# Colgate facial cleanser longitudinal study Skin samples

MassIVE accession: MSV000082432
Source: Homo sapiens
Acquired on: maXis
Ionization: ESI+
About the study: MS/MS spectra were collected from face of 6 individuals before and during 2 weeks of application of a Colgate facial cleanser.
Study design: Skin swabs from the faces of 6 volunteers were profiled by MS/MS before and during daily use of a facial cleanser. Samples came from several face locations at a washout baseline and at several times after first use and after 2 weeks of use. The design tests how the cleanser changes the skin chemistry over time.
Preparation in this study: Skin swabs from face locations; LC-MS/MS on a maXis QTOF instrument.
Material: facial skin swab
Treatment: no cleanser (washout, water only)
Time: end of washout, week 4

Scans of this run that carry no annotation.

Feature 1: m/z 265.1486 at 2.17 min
strong (>30%): 265.150
medium (5-30%): 166.086 121.100 116.066 117.076 173.104 118.083 123.008 160.110 263.147

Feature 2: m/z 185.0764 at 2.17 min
strong (>30%): 185.080 153.050
medium (5-30%): 125.061 167.095 86.100

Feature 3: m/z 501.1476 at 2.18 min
strong (>30%): 317.085 285.186 185.076 339.088 269.135 499.090 301.083 499.268 289.176 101.053

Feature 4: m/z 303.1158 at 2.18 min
strong (>30%): 137.056 137.079
medium (5-30%): 138.038 284.168 188.075 287.179 235.037 211.121 171.075 301.093

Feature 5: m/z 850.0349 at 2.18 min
strong (>30%): 807.969 808.075 808.109
medium (5-30%): 543.903 807.898 431.995 807.854 808.951 501.153 676.986

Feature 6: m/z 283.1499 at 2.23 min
strong (>30%): 283.147
medium (5-30%): 165.157 247.229 243.224 153.137 143.137 121.103 236.849 207.142 120.090

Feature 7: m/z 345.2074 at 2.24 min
strong (>30%): 185.082 345.212 187.115 327.201
medium (5-30%): 327.233 214.124 163.078 154.065 301.188 186.135

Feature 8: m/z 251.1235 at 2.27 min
strong (>30%): 191.076 180.090 180.073 151.094 187.123 119.079 167.119 189.056 235.138 237.989

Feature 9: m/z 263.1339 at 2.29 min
strong (>30%): 116.072 259.115 227.163 120.082 103.060 241.107 246.110
medium (5-30%): 198.093 91.050 159.082

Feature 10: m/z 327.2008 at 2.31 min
strong (>30%): 327.204
medium (5-30%): 325.164 133.095 243.998 181.087 177.107 267.285 130.052 231.176 285.265

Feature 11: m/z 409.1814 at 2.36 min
strong (>30%): 409.181
medium (5-30%): 83.087 374.177 390.281 182.089 237.102 407.153 322.166 250.145 347.153

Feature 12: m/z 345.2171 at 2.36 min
strong (>30%): 211.077 214.079 118.088 182.073 252.105 109.098 100.086 183.115 283.157 329.088

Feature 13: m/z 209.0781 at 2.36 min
strong (>30%): 209.076
medium (5-30%): 159.059 190.124 166.118 135.117 176.976 180.151
weak (<5%): 192.059

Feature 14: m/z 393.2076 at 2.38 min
strong (>30%): 393.203
medium (5-30%): 118.074 243.066 283.101 182.087 278.924 179.036 211.058 215.030 249.159

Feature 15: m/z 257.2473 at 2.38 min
strong (>30%): 257.245 104.079 238.179
medium (5-30%): 117.092 95.084 150.978 181.116 241.143 125.901 238.212

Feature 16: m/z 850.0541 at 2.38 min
strong (>30%): 807.993
medium (5-30%): 808.991 675.973 695.975 245.934 467.203 173.994 299.932 676.019 809.984

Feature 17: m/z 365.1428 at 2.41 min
strong (>30%): 173.126 265.130 155.066 341.189 113.105 205.084 204.108 320.216 158.987 134.040

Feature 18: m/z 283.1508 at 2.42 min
strong (>30%): 283.147
medium (5-30%): 265.139 243.235 281.133 251.128 88.119 168.098 193.082 109.062 117.089

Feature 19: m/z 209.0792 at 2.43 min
strong (>30%): 209.077
medium (5-30%): 166.060 81.075 173.101 105.069 184.965 204.971

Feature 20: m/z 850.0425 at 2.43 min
strong (>30%): 808.001 850.036
medium (5-30%): 675.970 809.004 245.930 255.060 281.044 227.920 427.961 623.365

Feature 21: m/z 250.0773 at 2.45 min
strong (>30%): 159.079 223.064 187.074 159.004 201.091 219.016 231.100 137.061 157.067 189.090

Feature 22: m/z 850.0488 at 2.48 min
strong (>30%): 808.005 850.047
medium (5-30%): 675.988 809.008 543.970 810.009 246.919 631.116 359.953 368.993

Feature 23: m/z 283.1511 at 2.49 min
strong (>30%): 283.148
medium (5-30%): 265.150 265.133 210.110 281.145 143.112 151.154 129.086 159.134 97.066

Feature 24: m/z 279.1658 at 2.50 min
strong (>30%): 279.169 166.089
medium (5-30%): 86.096 273.135 237.019 232.121 123.076 179.054 133.051 198.031

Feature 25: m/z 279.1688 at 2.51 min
strong (>30%): 279.167 166.085 86.094
medium (5-30%): 231.105 123.116 97.065 232.113 261.191 262.158 167.048

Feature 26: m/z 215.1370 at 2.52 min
strong (>30%): 215.135
medium (5-30%): 126.130 155.110 154.127 117.092 173.149 172.145 197.119 172.120 165.091

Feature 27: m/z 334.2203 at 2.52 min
strong (>30%): 334.219 215.125
medium (5-30%): 173.129 149.064 201.126 310.040 107.050 251.020 149.095 105.068

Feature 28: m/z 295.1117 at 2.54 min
strong (>30%): 133.047 115.036 241.061 248.124 85.027
medium (5-30%): 293.143 109.024 217.182 229.063 187.046

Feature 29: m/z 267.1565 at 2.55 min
strong (>30%): 267.154 249.108
medium (5-30%): 250.114 221.124 187.070 204.071 189.086 249.149 119.084 111.078

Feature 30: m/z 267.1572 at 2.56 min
strong (>30%): 267.156 249.113
medium (5-30%): 250.121 159.081 216.077 172.055 198.064
weak (<5%): 189.091 169.129 95.087

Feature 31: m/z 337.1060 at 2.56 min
strong (>30%): 337.107
medium (5-30%): 335.147 335.230 216.138 188.061 277.145 160.133 192.080 266.057 97.026

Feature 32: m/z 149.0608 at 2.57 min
strong (>30%): 149.059
medium (5-30%): 149.105 148.014

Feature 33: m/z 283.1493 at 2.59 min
strong (>30%): 265.156 225.121 259.117 168.087 235.181 243.254 158.991 107.076 165.107 261.018

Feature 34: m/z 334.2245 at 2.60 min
strong (>30%): 215.125
medium (5-30%): 149.056 240.079 181.062 281.131 160.128 216.121 125.092 295.189 300.143

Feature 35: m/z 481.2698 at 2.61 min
strong (>30%): 307.152 297.105 137.062 177.053 278.093 309.178 231.073 149.061 435.103 283.150

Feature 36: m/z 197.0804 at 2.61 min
strong (>30%): 197.077
medium (5-30%): 124.998

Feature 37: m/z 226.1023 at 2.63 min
strong (>30%): 226.101
medium (5-30%): 190.121 149.085 182.104 159.080 189.115 99.045 153.093 209.163 163.117

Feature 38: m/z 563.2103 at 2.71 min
strong (>30%): 563.217
medium (5-30%): 178.128 321.157 156.093 365.081 268.130 315.106 328.050 384.160 203.047

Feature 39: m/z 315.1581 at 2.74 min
strong (>30%): 149.061 313.152 233.077
medium (5-30%): 237.074 275.119 279.133 249.125 235.071 153.027 171.084

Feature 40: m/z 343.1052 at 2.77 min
strong (>30%): 181.050
medium (5-30%): 86.096 183.059 341.188 105.035 183.112 343.105 213.154 199.060 132.101

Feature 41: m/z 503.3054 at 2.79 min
strong (>30%): 503.307 133.084 221.135
medium (5-30%): 120.078 181.047 167.074 254.144 384.154 238.109 488.215

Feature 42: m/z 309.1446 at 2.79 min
strong (>30%): 309.149
medium (5-30%): 181.064 153.101 251.102 119.079 251.136 307.228 307.111 293.182 173.055

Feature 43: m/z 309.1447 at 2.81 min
strong (>30%): 309.142 307.154
medium (5-30%): 289.140 151.071 251.158 292.104 139.053 293.114 231.101 194.110

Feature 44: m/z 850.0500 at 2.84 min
strong (>30%): 807.996 850.041
medium (5-30%): 675.986 809.001 655.969 563.976 251.087 295.168 543.955 358.165

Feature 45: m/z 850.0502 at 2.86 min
strong (>30%): 807.997
medium (5-30%): 850.043 809.007 249.109 245.933 505.125 675.993 563.960 297.932 320.918

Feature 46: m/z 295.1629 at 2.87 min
strong (>30%): 237.221 97.055 121.045 147.110 253.143 163.113 277.143 171.132 237.116 207.086

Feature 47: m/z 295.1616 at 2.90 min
strong (>30%): 295.163
medium (5-30%): 155.101 293.137 151.035 111.121 253.088 89.059 235.092 177.108 236.079

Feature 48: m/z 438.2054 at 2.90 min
strong (>30%): 249.110
medium (5-30%): 267.119 231.104 189.054 204.080 106.047 188.068 120.084 237.074 363.144

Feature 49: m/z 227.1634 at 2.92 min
strong (>30%): 127.111 209.151
medium (5-30%): 167.135 211.127 101.060 168.136 150.101 85.107 110.061 128.114

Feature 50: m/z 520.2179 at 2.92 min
strong (>30%): 445.182 293.135 303.085
medium (5-30%): 193.084 446.218 427.179 275.123 318.125 247.134 294.146

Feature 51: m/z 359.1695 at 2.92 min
strong (>30%): 359.165 163.073
medium (5-30%): 357.194 357.142 307.197 246.155 199.177 138.059 86.092 207.104

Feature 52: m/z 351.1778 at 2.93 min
strong (>30%): 351.179
medium (5-30%): 197.134 250.111 177.111 291.121 185.121 189.041 159.000 261.147 187.050

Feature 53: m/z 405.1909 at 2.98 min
strong (>30%): 167.070 405.195
medium (5-30%): 355.159 191.070 356.147 387.201 101.033 269.129 194.086 403.141

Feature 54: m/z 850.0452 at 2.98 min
strong (>30%): 808.003 850.057
medium (5-30%): 675.988 175.990 809.010 160.002 175.080 310.149 245.068 603.219

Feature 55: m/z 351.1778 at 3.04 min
strong (>30%): 351.180
medium (5-30%): 349.195 331.187 335.181 349.108 313.218 133.087 123.088 205.085 349.164

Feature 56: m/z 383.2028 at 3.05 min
strong (>30%): 383.204 381.185 322.165
medium (5-30%): 326.162 219.115 211.968 365.229 285.180 268.118 360.243

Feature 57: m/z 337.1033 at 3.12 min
strong (>30%): 337.108
medium (5-30%): 145.088 301.212 292.165 233.023 224.063 189.117 235.088
weak (<5%): 222.883 209.146

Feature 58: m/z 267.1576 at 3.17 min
strong (>30%): 267.155
medium (5-30%): 249.147 209.121 189.121 191.102 249.100 175.119 121.063 99.074 137.093

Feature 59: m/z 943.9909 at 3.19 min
strong (>30%): 589.221 743.296 737.174 557.102 292.165 231.149 283.063 244.105 285.104 275.050

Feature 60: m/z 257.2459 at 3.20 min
strong (>30%): 257.242
medium (5-30%): 125.098 115.111 221.216 171.097 233.211 240.125 251.023 95.081 191.109
